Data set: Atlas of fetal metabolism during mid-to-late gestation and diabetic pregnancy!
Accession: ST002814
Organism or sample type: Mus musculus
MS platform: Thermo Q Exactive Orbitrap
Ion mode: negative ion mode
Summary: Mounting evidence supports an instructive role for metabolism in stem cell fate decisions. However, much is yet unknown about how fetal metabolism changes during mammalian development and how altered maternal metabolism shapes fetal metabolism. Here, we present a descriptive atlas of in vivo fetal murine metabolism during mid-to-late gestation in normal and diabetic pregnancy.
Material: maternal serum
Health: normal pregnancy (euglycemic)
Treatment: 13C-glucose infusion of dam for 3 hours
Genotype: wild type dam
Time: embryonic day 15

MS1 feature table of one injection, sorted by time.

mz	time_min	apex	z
182.9978	6.28	2.8e4	-
309.0057	6.28	1.9e4	-
188.9379	6.28	1.4e4	-
228.9931	6.33	1.1e5	-
182.8956	6.33	1.1e5	-
133.0126	6.33	6.9e4	-
328.1246	6.33	6.3e4	-
370.0753	6.33	5.5e4	-
966.9001	6.33	5.4e4	-
869.7085	6.33	5.4e4	-
405.1511	6.33	4.3e4	-
230.0154	6.33	4.0e4	-
400.0889	6.33	3.9e4	-
359.0968	6.33	2.8e4	-
123.9005	6.33	2.0e4	-
189.0015	6.38	4.4e5	-
359.0466	6.38	3.4e5	1
333.0673	6.38	2.9e5	1
102.0544	6.38	2.3e5	-
331.0518	6.38	1.7e5	-
378.1073	6.38	1.6e5	-
251.0022	6.38	1.2e5	-
361.0623	6.38	1.0e5	1
334.9902	6.38	5.9e4	-
184.9859	6.38	4.7e4	-
301.0415	6.38	2.7e4	-
83.7622	6.38	2.5e4	-
317.0724	6.38	2.1e4	-
284.1240	6.38	1.7e4	-
88.0024	6.38	1.7e4	-
197.0207	6.44	1.6e5	-
182.9545	6.44	1.1e5	-
211.0000	6.44	6.6e4	-
525.0571	6.44	5.9e4	-
377.0569	6.44	5.2e4	-
547.0392	6.44	4.4e4	-
413.0698	6.44	3.9e4	-
184.9515	6.44	3.8e4	-
379.0279	6.44	3.1e4	-
366.9807	6.44	2.4e4	-
